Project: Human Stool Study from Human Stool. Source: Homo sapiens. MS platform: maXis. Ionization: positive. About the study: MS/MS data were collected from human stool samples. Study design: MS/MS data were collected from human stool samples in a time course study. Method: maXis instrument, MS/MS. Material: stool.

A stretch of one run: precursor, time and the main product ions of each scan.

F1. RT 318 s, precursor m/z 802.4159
- 529.2929=100
- 284.1486=55
- 412.2104=44
- 256.1517=38
- 246.1524=27
- 530.2958=25
- 413.2101=24
- 229.1258=23
- 274.1280=21
- 228.1412=19
- 432.2425=13
- 285.1501=12
- 802.4134=11
- 125.0752=11

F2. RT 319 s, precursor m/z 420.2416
- 295.1526=100
- 130.0698=28
- 296.1569=25
- 420.2385=19
- 167.0776=13
- 136.0770=11
- 313.2124=11
- 279.1073=11
- 217.0898=11
- 357.2244=10
- 418.2628=10
- 159.0910=10
- 164.0803=10
- 284.1178=10

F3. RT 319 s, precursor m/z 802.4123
- 529.2914=100
- 412.2102=60
- 284.1467=58
- 246.1504=43
- 530.2972=43
- 256.1504=35
- 802.4129=23
- 274.1261=21
- 413.2110=20
- 228.1419=18
- 285.1490=15
- 229.1252=13
- 371.1783=12
- 432.2344=11

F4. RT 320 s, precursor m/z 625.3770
- 468.2639=100
- 593.3516=59
- 344.1827=44
- 469.2656=42
- 594.3528=36
- 622.0485=28
- 343.1753=15
- 301.1625=12
- 623.0562=10
- 302.1662=9
- 470.2705=9
- 345.1868=9
- 595.3564=7
- 622.1068=6

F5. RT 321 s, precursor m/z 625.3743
- 468.2609=100
- 593.3476=56
- 344.1808=42
- 469.2625=34
- 594.3500=29
- 343.1728=22
- 622.0425=20
- 301.1632=18
- 470.2684=9
- 345.1865=9
- 329.1565=7
- 623.0454=5
- 467.2505=5
- 180.1073=5

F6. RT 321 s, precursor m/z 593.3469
- 344.1800=100
- 343.1735=81
- 345.1863=38
- 593.3476=36
- 470.2745=35
- 468.2573=23
- 469.2664=17
- 471.2799=11
- 591.3315=10
- 346.1889=7
- 285.1627=5
- 271.1458=4
- 467.2509=3
- 466.2413=3

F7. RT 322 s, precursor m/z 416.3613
- 416.3602=100
- 141.0707=21
- 136.0798=20
- 137.0619=20
- 120.0835=17
- 399.1279=17
- 334.1484=16
- 130.0655=15
- 292.1039=15
- 107.0544=15
- 227.0800=14
- 300.2175=14
- 159.0934=14
- 295.1484=13

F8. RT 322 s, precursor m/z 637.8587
- 229.1602=100
- 635.3250=35
- 263.1438=34
- 297.1292=34
- 510.2322=32
- 299.1370=30
- 185.1697=29
- 136.0773=29
- 579.2467=29
- 315.2195=27
- 343.1732=26
- 120.0851=26
- 511.2433=26
- 177.0971=25

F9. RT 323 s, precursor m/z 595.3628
- 470.2748=100
- 345.1877=70
- 595.3622=69
- 344.1794=51
- 471.2781=31
- 343.1722=23
- 346.1909=12
- 593.3451=11
- 166.0899=8
- 468.2605=8
- 472.2793=6
- 469.2680=6
- 180.1048=5
- 126.0960=4

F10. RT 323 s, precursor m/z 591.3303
- 343.1721=100
- 344.1796=80
- 470.2750=65
- 345.1872=42
- 468.2563=17
- 591.3294=14
- 469.2640=13
- 466.2440=7
- 467.2490=7
- 166.0900=4
- 180.1059=3
- 285.1660=3
- 271.1505=2

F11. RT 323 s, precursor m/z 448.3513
- 430.3404=100
- 431.3423=53
- 273.2306=35
- 128.0719=18
- 161.1359=13
- 182.0812=11
- 401.3145=10
- 120.0820=10
- 432.3399=10
- 166.0860=9
- 133.0889=9
- 119.0533=9
- 180.1044=8
- 255.2164=8

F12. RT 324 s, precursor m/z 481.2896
- 187.1517=100
- 375.2575=93
- 315.2377=81
- 309.1910=63
- 161.1374=63
- 339.2401=60
- 243.1428=55
- 385.2463=46
- 233.1583=46
- 327.2042=45
- 297.2261=44
- 325.2228=44
- 369.2131=43
- 171.1223=41

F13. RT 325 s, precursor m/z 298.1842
- 285.1649=100
- 166.0892=75
- 272.1558=47
- 225.1439=45
- 213.1418=44
- 126.0949=42
- 152.0746=41
- 124.0784=38
- 212.1358=38
- 271.1516=33
- 211.1262=31
- 178.0905=28
- 148.0770=24
- 180.1059=24

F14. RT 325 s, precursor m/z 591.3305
- 470.2766=100
- 345.1890=56
- 344.1797=9
- 343.1726=7
- 166.0900=4
- 126.0950=2

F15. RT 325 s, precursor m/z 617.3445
- 617.3450=100
- 202.0887=64
- 492.2544=59
- 190.0881=55
- 493.2591=33
- 315.1740=33
- 367.1693=29
- 148.0764=26
- 327.1764=26
- 470.2701=14
- 471.2726=12
- 316.1755=11
- 281.1666=10
- 133.0883=9

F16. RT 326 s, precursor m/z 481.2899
- 315.2375=100
- 403.2605=83
- 243.1412=78
- 339.2378=73
- 385.2477=67
- 309.1917=66
- 323.2052=58
- 357.2520=56
- 259.1733=55
- 183.1225=54
- 173.1366=54
- 297.1869=54
- 333.1817=52
- 187.1523=51

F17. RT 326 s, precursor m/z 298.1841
- 166.0899=100
- 285.1659=88
- 272.1546=46
- 126.0949=39
- 225.1419=36
- 211.1264=35
- 213.1438=33
- 212.1342=30
- 178.0905=28
- 198.1192=27
- 108.0835=21
- 106.0699=18
- 271.1521=18
- 152.0746=18

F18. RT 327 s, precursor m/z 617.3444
- 492.2573=100
- 617.3395=97
- 315.1758=60
- 190.0868=59
- 202.0877=58
- 367.1687=45
- 148.0781=29
- 327.1729=29
- 158.0986=23
- 283.1805=22
- 493.2560=18
- 376.2253=17
- 316.1786=16
- 199.1002=15

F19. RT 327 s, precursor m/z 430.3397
- 430.3385=100
- 128.0730=45
- 195.0805=17
- 191.1515=16
- 401.1357=15
- 213.1346=14
- 271.1381=14
- 298.1259=14
- 161.1384=13
- 339.1745=12
- 222.1456=11
- 255.2217=11
- 137.0943=11
- 371.1873=11

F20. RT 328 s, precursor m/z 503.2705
- 503.2705=100
- 346.1602=50
- 345.1495=44
- 108.0462=18
- 152.0727=17
- 199.1807=17
- 299.1336=16
- 333.1921=16
- 472.3298=15
- 245.1330=14
- 265.1675=14
- 310.1159=14
- 381.1181=14
- 164.0734=13

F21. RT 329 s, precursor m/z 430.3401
- 430.3382=100
- 128.0715=36
- 149.0995=11
- 140.1055=11
- 122.0787=10
- 137.0629=10
- 420.2265=9
- 135.1169=9
- 171.0676=9
- 128.1090=9
- 185.0945=9
- 211.1310=9
- 316.2753=8
- 103.0452=8

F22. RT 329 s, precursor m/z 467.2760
- 467.2782=100
- 122.0737=61
- 139.1032=16
- 283.1738=15
- 301.1896=14
- 157.1021=14
- 137.0705=11
- 167.0993=10
- 204.1184=9
- 209.1476=9
- 124.0897=9
- 171.1217=8
- 123.0816=8
- 144.0518=7

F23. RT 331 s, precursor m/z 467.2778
- 122.0746=100
- 467.2766=88
- 123.0799=25
- 139.1011=20
- 301.1897=20
- 283.1801=10
- 167.0984=9
- 449.2696=6
- 117.0395=5
- 330.2159=5
- 300.2065=5
- 437.2613=4
- 358.2092=4
- 282.1935=4

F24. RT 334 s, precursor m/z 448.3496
- 430.3389=100
- 428.3228=44
- 431.3438=30
- 273.2250=21
- 161.1353=19
- 429.3254=18
- 128.0727=12
- 448.3510=9
- 156.1056=9
- 255.2141=9
- 432.3437=8
- 100.0786=8
- 140.1072=5
- 217.1249=5

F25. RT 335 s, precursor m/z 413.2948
- 413.2944=100
- 160.0486=24
- 123.0526=18
- 263.1228=17
- 411.2787=17
- 120.0834=15
- 295.2131=14
- 173.1509=13
- 138.0382=13
- 209.1856=13
- 230.1319=12
- 130.0850=12
- 219.1089=12
- 175.0287=12

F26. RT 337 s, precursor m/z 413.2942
- 413.2948=100
- 411.2737=16
- 152.0611=13
- 162.0552=12
- 123.0790=11
- 219.1481=11
- 324.0316=11
- 218.1087=11
- 252.1232=11
- 295.1986=10
- 233.0686=10
- 137.0653=10
- 243.1014=9
- 195.0559=9

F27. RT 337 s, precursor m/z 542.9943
- 177.1139=100
- 146.0967=53
- 133.0886=51
- 124.0841=34
- 144.0811=33
- 159.1189=33
- 262.1747=32
- 421.2451=30
- 120.0852=29
- 102.0701=28
- 382.2464=28
- 541.3234=26
- 166.0881=26
- 275.1676=25

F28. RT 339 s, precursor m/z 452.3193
- 110.0725=100
- 452.3195=79
- 406.3097=51
- 156.0855=41
- 432.3489=39
- 326.1616=35
- 325.1604=34
- 126.0941=33
- 137.0596=33
- 180.1060=33
- 431.3385=31
- 251.1280=30
- 103.0511=30
- 450.2504=28

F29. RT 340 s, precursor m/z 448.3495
- 428.3226=100
- 430.3373=86
- 429.3263=41
- 161.1337=21
- 128.0739=19
- 431.3435=19
- 273.2257=19
- 100.0781=7
- 432.3436=7
- 156.1031=6
- 325.1590=6
- 140.1060=6
- 271.2072=6
- 275.1991=6

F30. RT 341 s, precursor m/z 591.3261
- 299.1786=100
- 300.1821=32
- 345.1835=28
- 470.2697=28
- 255.1896=21
- 180.1084=18
- 466.2378=16
- 591.3289=16
- 467.2451=14
- 215.0730=10
- 166.0886=10
- 464.2215=10
- 448.2059=10
- 145.0631=10

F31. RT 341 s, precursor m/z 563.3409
- 102.0697=100
- 133.0869=94
- 177.1133=68
- 124.0841=46
- 422.2526=39
- 315.1787=38
- 441.2653=35
- 120.0824=31
- 144.0766=29
- 561.3394=29
- 547.3385=25
- 155.1034=24
- 131.0701=24
- 167.0937=22

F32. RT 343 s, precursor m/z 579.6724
- 133.0891=100
- 177.1143=77
- 146.0965=40
- 102.0677=39
- 468.2521=36
- 144.0780=34
- 124.0837=30
- 126.0887=27
- 577.3342=27
- 239.1514=26
- 285.1114=26
- 155.0741=24
- 131.0704=22
- 323.2306=22

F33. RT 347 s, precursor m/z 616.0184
- 133.0842=100
- 177.1135=30
- 144.0749=30
- 102.0675=26
- 136.0751=26
- 221.1345=25
- 299.1367=25
- 209.0977=25
- 253.1114=23
- 614.3388=23
- 198.0913=23
- 188.0987=23
- 210.1108=22
- 203.1176=22

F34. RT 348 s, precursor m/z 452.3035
- 452.3054=100
- 156.0743=52
- 110.0709=44
- 406.3007=37
- 408.3078=17
- 407.2972=16
- 102.0656=13
- 215.1459=11
- 146.0616=10
- 242.1150=10
- 326.1250=9
- 251.1773=9
- 162.1266=8
- 166.0863=8

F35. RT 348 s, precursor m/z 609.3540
- 180.0978=100
- 609.3586=94
- 317.1418=76
- 303.1666=53
- 124.0862=45
- 122.0708=38
- 177.1086=33
- 133.0807=33
- 181.0992=28
- 486.2501=26
- 123.0769=25
- 361.1766=24
- 319.1626=21
- 484.2387=20

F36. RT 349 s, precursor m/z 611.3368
- 609.3583=100
- 124.0856=62
- 180.0997=59
- 122.0697=55
- 133.0848=49
- 287.1359=44
- 317.1380=42
- 166.0829=39
- 194.0820=37
- 110.0712=30
- 361.1654=28
- 210.1046=26
- 123.0775=26
- 303.1657=26

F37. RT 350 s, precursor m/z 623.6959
- 622.0137=100
- 539.9942=16
- 558.0027=9
- 133.0843=6
- 351.1392=6
- 301.1491=6
- 393.9618=6
- 413.9674=6
- 177.1048=5
- 124.0800=5
- 102.0639=5
- 477.9780=4
- 475.9879=4
- 415.9661=4

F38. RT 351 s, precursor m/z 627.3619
- 351.1385=100
- 303.1599=65
- 166.0820=42
- 124.0767=38
- 123.0770=36
- 627.3583=32
- 102.0663=32
- 210.1108=31
- 168.0998=28
- 229.1442=27
- 275.1653=27
- 110.0690=27
- 405.1191=26
- 292.1617=26

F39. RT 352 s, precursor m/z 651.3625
- 253.1027=100
- 133.0815=46
- 102.0638=44
- 155.0958=42
- 177.1066=39
- 167.0899=38
- 298.1003=35
- 124.0772=33
- 649.3307=33
- 166.0817=30
- 651.3582=25
- 299.1112=25
- 122.0658=23
- 337.1302=23

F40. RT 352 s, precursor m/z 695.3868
- 122.0693=100
- 695.3836=83
- 123.0755=59
- 167.0863=56
- 677.3804=55
- 149.0784=41
- 283.1188=35
- 678.3701=34
- 124.0850=32
- 249.1355=27
- 675.3713=26
- 166.0807=25
- 115.0190=23
- 293.1440=23

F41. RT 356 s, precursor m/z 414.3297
- 137.0562=100
- 414.3301=68
- 136.0599=56
- 139.0471=39
- 160.0953=24
- 412.2680=21
- 122.0319=20
- 138.0612=19
- 259.1086=19
- 97.0930=19
- 161.1300=19
- 185.0933=19
- 180.1082=17
- 255.2114=17

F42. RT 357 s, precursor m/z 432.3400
- 414.3294=100
- 415.3328=35
- 112.0742=14
- 137.0573=8
- 255.2074=5
- 140.1049=5
- 153.0508=4
- 179.0690=4
- 273.2161=4
- 161.1307=4
- 163.0753=4
- 416.3359=4
- 113.0783=4
- 274.2213=3

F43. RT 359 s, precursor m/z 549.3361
- 300.1805=100
- 299.1740=45
- 549.3397=39
- 301.1862=27
- 425.2630=25
- 177.1119=20
- 426.2691=15
- 424.2570=15
- 133.0860=13
- 146.0951=10
- 166.0899=9
- 547.3602=9
- 174.0721=8
- 124.0780=8

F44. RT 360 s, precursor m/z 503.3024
- 122.0707=100
- 149.0825=87
- 345.1416=75
- 283.1207=70
- 485.2923=54
- 284.1244=47
- 154.0420=44
- 167.0924=43
- 265.1102=36
- 123.0779=34
- 346.1501=33
- 124.0883=26
- 382.3441=24
- 144.0480=24

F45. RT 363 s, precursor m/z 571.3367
- 177.1161=100
- 133.0872=67
- 102.0696=63
- 166.0869=50
- 448.2623=45
- 323.1741=43
- 322.1650=43
- 447.2483=42
- 321.1612=31
- 144.0765=31
- 155.0997=26
- 436.2234=24
- 124.0821=24
- 184.1099=23

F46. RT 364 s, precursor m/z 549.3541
- 300.1884=100
- 299.1804=43
- 549.3530=24
- 301.1922=20
- 425.2732=16
- 424.2667=12
- 426.2788=7
- 241.1725=2

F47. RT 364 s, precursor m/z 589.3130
- 464.2242=100
- 466.2395=60
- 465.2312=54
- 297.1277=33
- 299.1414=22
- 589.3119=21
- 348.2126=16
- 133.0896=14
- 467.2387=14
- 406.2192=13
- 177.1173=10
- 346.1983=10
- 166.0912=8
- 462.2128=7

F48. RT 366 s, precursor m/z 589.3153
- 464.2279=100
- 466.2426=56
- 465.2330=52
- 299.1457=23
- 348.2145=18
- 589.3156=17
- 133.0886=17
- 421.2430=15
- 406.2211=14
- 177.1153=13
- 467.2451=12
- 297.1292=11
- 346.2010=10
- 333.1896=10

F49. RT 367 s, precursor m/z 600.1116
- 133.0890=100
- 177.1154=28
- 299.1444=25
- 102.0711=25
- 168.1081=17
- 124.0840=15
- 259.1462=13
- 239.1467=12
- 147.0465=11
- 159.1015=10
- 237.1084=10
- 166.0920=10
- 595.3482=10
- 300.1541=9

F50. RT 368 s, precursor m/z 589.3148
- 466.2416=100
- 465.2327=93
- 464.2284=92
- 299.1451=41
- 589.3168=28
- 467.2444=24
- 348.2134=23
- 406.2194=21
- 346.1982=20
- 421.2429=17
- 297.1311=14
- 133.0876=13
- 102.0708=10
- 333.1913=9

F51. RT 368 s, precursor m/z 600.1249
- 133.0896=100
- 299.1436=87
- 102.0701=68
- 124.0831=50
- 177.1163=47
- 155.1026=28
- 285.1279=24
- 287.1453=21
- 210.1207=21
- 168.1098=20
- 137.0624=19
- 131.0725=17
- 145.1003=17
- 219.0724=17

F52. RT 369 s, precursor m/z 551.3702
- 426.2834=100
- 301.1971=67
- 300.1889=62
- 551.3686=46
- 299.1807=25
- 427.2872=24
- 549.3552=17
- 302.1988=11
- 425.2733=10
- 424.2663=7
- 428.2906=6
- 166.0883=4
- 126.0952=4
- 303.1979=3

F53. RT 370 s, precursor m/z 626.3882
- 133.0887=100
- 177.1179=79
- 144.0811=59
- 124.0824=47
- 146.0971=47
- 166.0943=40
- 102.0703=33
- 190.1264=32
- 291.1759=30
- 150.0947=29
- 159.1090=27
- 168.1068=27
- 623.0461=26
- 149.0864=26

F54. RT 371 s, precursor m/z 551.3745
- 300.1913=100
- 426.2889=81
- 301.1979=57
- 299.1842=47
- 551.3748=44
- 427.2916=31
- 549.3596=20
- 302.2018=17
- 425.2783=17
- 227.1558=9
- 177.1188=9
- 424.2693=9
- 133.0913=8
- 428.2897=8

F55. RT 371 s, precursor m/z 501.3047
- 124.0910=100
- 123.0837=77
- 110.0757=50
- 253.1188=44
- 501.3085=34
- 221.1465=29
- 122.0764=29
- 283.1288=28
- 282.1209=25
- 265.1175=22
- 149.0856=22
- 167.1004=18
- 144.0514=18
- 485.3126=17

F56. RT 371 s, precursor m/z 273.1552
- 150.0969=100
- 273.1552=37
- 122.0997=15
- 211.1279=14
- 100.9668=12
- 120.0890=12
- 152.9519=12
- 147.1257=12
- 151.1022=12
- 229.1230=11
- 123.1249=11
- 183.1010=10
- 234.9669=10
- 266.1393=10

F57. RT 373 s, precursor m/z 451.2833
- 451.2824=100
- 349.2456=39
- 391.2595=16
- 350.2502=8
- 219.1380=7
- 137.0665=7
- 149.0652=7
- 163.0808=7
- 181.0579=7
- 152.0636=6
- 177.1139=6
- 171.1231=5
- 179.0806=5
- 273.1353=5

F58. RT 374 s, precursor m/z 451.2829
- 451.2822=100
- 349.2474=26
- 149.0654=18
- 123.0495=17
- 391.2570=12
- 350.2502=9
- 137.0629=9
- 181.0553=8
- 373.2508=7
- 174.0793=7
- 179.0777=7
- 167.0766=7
- 152.0689=6
- 163.0784=6

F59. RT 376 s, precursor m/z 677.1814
- 133.0915=100
- 177.1187=62
- 102.0715=58
- 124.0864=46
- 188.1125=19
- 166.0969=18
- 146.0992=18
- 155.1043=17
- 113.0628=17
- 247.1044=11
- 131.0732=11
- 201.1246=11
- 327.2047=11
- 372.1599=11

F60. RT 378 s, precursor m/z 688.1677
- 133.0866=100
- 177.1130=43
- 124.0818=33
- 102.0682=29
- 146.0943=25
- 221.1401=21
- 155.1008=18
- 168.1031=12
- 144.0777=12
- 188.1095=12
- 134.0886=11
- 129.1014=11
- 159.0958=10
- 253.1187=10

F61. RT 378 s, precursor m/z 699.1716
- 133.0873=100
- 155.0999=77
- 177.1125=64
- 102.0706=58
- 124.0818=37
- 146.0944=26
- 221.1398=23
- 166.0898=20
- 168.1056=18
- 144.0792=16
- 134.0932=11
- 113.0590=11
- 177.0552=11
- 199.1263=11

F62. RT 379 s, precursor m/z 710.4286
- 133.0871=100
- 177.1132=51
- 146.0939=45
- 102.0693=37
- 124.0821=33
- 221.1373=19
- 134.0899=18
- 144.0773=18
- 166.0907=17
- 155.0996=15
- 117.0916=14
- 168.1075=12
- 157.0876=9
- 254.1413=8

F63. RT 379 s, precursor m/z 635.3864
- 149.0826=100
- 122.0722=97
- 283.1235=56
- 167.0933=51
- 124.0869=46
- 123.0806=38
- 635.3864=37
- 405.2317=31
- 633.3695=30
- 281.1075=29
- 133.0869=26
- 253.1125=23
- 154.0471=23
- 265.1115=23

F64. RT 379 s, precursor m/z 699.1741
- 133.0854=100
- 177.1108=55
- 102.0686=54
- 146.0941=36
- 124.0822=32
- 155.0977=28
- 144.0768=28
- 113.0623=21
- 221.1381=18
- 166.0856=18
- 180.1035=16
- 190.1194=14
- 178.1171=13
- 111.0716=12

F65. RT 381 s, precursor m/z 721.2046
- 133.0899=100
- 177.1162=54
- 102.0722=34
- 155.1034=31
- 124.0846=28
- 146.0974=28
- 144.0792=22
- 178.1203=15
- 166.0954=15
- 131.0719=12
- 221.1431=12
- 134.0922=11
- 199.1279=11
- 111.0769=10

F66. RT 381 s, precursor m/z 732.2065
- 133.0897=100
- 177.1170=58
- 102.0708=43
- 124.0848=42
- 146.0980=26
- 144.0803=25
- 155.1035=18
- 168.1111=14
- 221.1410=13
- 166.0939=12
- 188.1082=12
- 137.0621=8
- 131.0707=8
- 134.0935=7

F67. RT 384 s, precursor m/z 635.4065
- 133.0913=100
- 177.1189=78
- 124.0873=50
- 144.0826=43
- 166.0959=40
- 102.0726=36
- 221.1456=29
- 146.0997=26
- 188.1100=21
- 149.0888=17
- 122.0755=14
- 168.1138=13
- 210.1236=13
- 393.2244=11

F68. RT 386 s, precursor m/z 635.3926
- 133.0882=100
- 177.1140=67
- 102.0699=49
- 124.0838=40
- 146.0956=31
- 144.0785=21
- 168.1086=18
- 166.0927=17
- 221.1411=15
- 155.1006=14
- 122.0733=12
- 635.3933=11
- 188.1053=8
- 117.0945=7

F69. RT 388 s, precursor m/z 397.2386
- 150.0912=100
- 317.2365=94
- 283.2073=86
- 319.1928=85
- 148.0848=84
- 111.0806=83
- 146.0816=82
- 232.0505=82
- 142.1065=81
- 280.0417=81
- 99.0801=79
- 339.1226=77
- 112.0864=76
- 304.0217=76

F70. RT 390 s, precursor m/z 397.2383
- 186.1292=100
- 150.0937=94
- 133.1073=91
- 287.1414=84
- 351.1544=80
- 395.2680=78
- 121.0978=74
- 317.2446=74
- 318.2481=71
- 241.0783=70
- 250.1537=63
- 145.0672=60
- 378.1327=59
- 319.1148=58

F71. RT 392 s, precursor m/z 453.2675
- 453.2682=100
- 393.2492=17
- 351.2414=16
- 375.2368=10
- 133.0802=8
- 124.0755=7
- 218.0920=6
- 196.0815=5
- 152.0597=5
- 102.0678=5
- 149.0909=5
- 352.2375=5
- 150.0924=5
- 121.0976=5

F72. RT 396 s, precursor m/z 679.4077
- 133.0863=100
- 177.1096=72
- 144.0748=66
- 124.0800=56
- 102.0683=44
- 221.1384=33
- 146.0944=33
- 149.0815=23
- 254.1463=22
- 131.0688=22
- 277.0961=21
- 168.1043=21
- 166.0885=19
- 284.1295=18

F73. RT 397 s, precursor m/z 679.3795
- 133.0808=100
- 166.0816=52
- 177.1043=50
- 188.0947=40
- 233.0587=40
- 168.1031=37
- 124.0761=35
- 144.0703=32
- 102.0641=23
- 329.1501=21
- 281.0893=20
- 254.1325=19
- 221.1286=19
- 146.0866=19

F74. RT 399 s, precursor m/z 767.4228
- 133.0802=100
- 177.1030=80
- 124.0757=54
- 102.0639=40
- 210.1049=29
- 221.1302=28
- 144.0692=28
- 166.0812=26
- 188.0923=22
- 175.0843=21
- 155.0923=21
- 131.0629=19
- 168.0983=18
- 232.1168=17

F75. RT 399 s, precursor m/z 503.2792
- 133.0791=100
- 122.0649=85
- 102.0632=68
- 124.0753=65
- 177.1025=60
- 174.0649=40
- 152.0522=38
- 501.2622=35
- 139.0434=35
- 111.0672=34
- 221.1275=34
- 233.0595=34
- 196.0754=33
- 251.0637=32

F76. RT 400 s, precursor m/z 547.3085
- 133.0802=100
- 177.1043=56
- 102.0645=49
- 124.0760=47
- 152.0541=28
- 144.0699=25
- 146.0893=19
- 188.0940=18
- 168.0997=17
- 481.2382=17
- 178.1044=16
- 166.0801=16
- 207.0540=15
- 240.1058=15

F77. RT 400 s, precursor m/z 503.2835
- 122.0675=100
- 485.2801=82
- 133.0814=48
- 283.1126=44
- 123.0750=43
- 102.0633=35
- 177.1055=33
- 139.0940=26
- 175.0771=26
- 284.1137=22
- 124.0801=21
- 167.0874=21
- 205.1471=20
- 144.0720=19

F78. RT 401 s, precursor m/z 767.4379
- 177.1043=100
- 146.0891=62
- 133.0828=59
- 166.0838=42
- 124.0790=41
- 144.0706=25
- 175.0960=24
- 134.0836=24
- 465.0901=22
- 368.1750=20
- 454.5348=19
- 120.0747=19
- 221.1325=19
- 265.1345=19

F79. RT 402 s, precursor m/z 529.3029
- 133.0824=100
- 102.0644=87
- 146.0883=71
- 124.0751=52
- 177.1059=49
- 144.0717=43
- 527.3116=41
- 152.0546=34
- 168.1014=31
- 190.1108=31
- 174.0648=31
- 175.0927=27
- 207.0451=24
- 137.0567=23

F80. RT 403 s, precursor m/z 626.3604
- 133.0828=100
- 177.1072=69
- 144.0733=54
- 166.0861=46
- 146.0891=45
- 102.0657=39
- 124.0777=34
- 188.0977=25
- 168.1005=22
- 221.1331=20
- 210.1112=19
- 137.0588=17
- 193.1010=14
- 155.0963=13

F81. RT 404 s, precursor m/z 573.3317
- 133.0832=100
- 177.1077=74
- 102.0658=51
- 144.0737=49
- 124.0788=48
- 196.0809=30
- 219.1113=30
- 221.1304=29
- 166.0854=26
- 146.0876=25
- 168.1021=22
- 437.2219=21
- 137.0593=20
- 570.3048=20

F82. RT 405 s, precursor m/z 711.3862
- 279.1283=100
- 133.0839=36
- 177.1083=33
- 102.0659=25
- 280.1332=25
- 124.0779=18
- 144.0753=17
- 315.1015=12
- 188.0972=12
- 166.0885=11
- 146.0926=10
- 168.1036=9
- 446.3269=8
- 210.1098=8

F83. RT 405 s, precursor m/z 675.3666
- 149.0802=100
- 122.0696=96
- 675.3692=79
- 167.0902=73
- 283.1158=54
- 102.0658=50
- 133.0841=47
- 124.0819=44
- 123.0765=38
- 177.1071=37
- 281.1021=36
- 221.1384=33
- 210.1102=28
- 139.0944=27

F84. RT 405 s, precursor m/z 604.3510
- 133.0830=100
- 124.0799=67
- 102.0670=64
- 177.1080=63
- 221.1333=37
- 277.0895=36
- 123.0778=36
- 166.0832=27
- 146.0913=26
- 196.0845=24
- 143.0639=21
- 253.1041=19
- 251.0798=19
- 331.1646=19

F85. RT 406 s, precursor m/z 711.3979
- 279.1313=100
- 133.0878=53
- 177.1105=31
- 446.3318=24
- 144.0795=20
- 102.0691=20
- 124.0816=19
- 280.1333=18
- 146.0933=14
- 251.0904=11
- 111.0721=11
- 248.0860=10
- 282.1377=10
- 261.8890=10

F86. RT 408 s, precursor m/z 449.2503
- 449.2500=100
- 168.1028=23
- 109.1023=23
- 133.0679=22
- 253.1924=21
- 347.2350=21
- 275.2045=19
- 196.1437=18
- 323.1467=18
- 221.1062=18
- 347.2119=18
- 319.1499=17
- 195.1136=16
- 373.2318=16

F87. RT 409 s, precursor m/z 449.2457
- 449.2432=100
- 347.2161=54
- 321.1752=35
- 122.0725=31
- 391.2463=30
- 157.0606=30
- 257.1938=29
- 121.1008=27
- 177.1123=25
- 401.2944=25
- 325.1462=24
- 172.0420=23
- 173.1257=23
- 153.0543=22

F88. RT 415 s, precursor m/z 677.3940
- 149.0827=100
- 122.0718=91
- 167.0931=79
- 283.1230=74
- 677.3951=70
- 124.0848=66
- 675.3766=47
- 123.0790=40
- 253.1128=39
- 133.0837=34
- 154.0429=34
- 265.1107=34
- 110.0725=28
- 281.1060=28

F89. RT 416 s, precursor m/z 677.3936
- 122.0713=100
- 149.0824=73
- 167.0935=61
- 283.1218=53
- 123.0796=49
- 124.0871=43
- 110.0715=29
- 677.3873=25
- 675.3748=25
- 659.3818=23
- 281.1049=20
- 154.0442=20
- 265.1105=20
- 253.1117=20

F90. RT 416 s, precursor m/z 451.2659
- 451.2644=100
- 449.2492=26
- 349.2332=17
- 391.2478=15
- 168.1016=13
- 321.1626=12
- 310.2613=11
- 368.3973=11
- 147.1131=11
- 201.1618=11
- 161.1320=11
- 295.1946=10
- 375.2698=10
- 213.1624=10

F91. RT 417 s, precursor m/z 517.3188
- 122.0721=100
- 149.0821=56
- 283.1248=45
- 123.0778=39
- 265.1093=37
- 485.2953=37
- 167.0929=37
- 144.0477=31
- 345.1461=27
- 154.0451=21
- 124.0873=20
- 486.2935=18
- 119.0858=12
- 221.1376=10
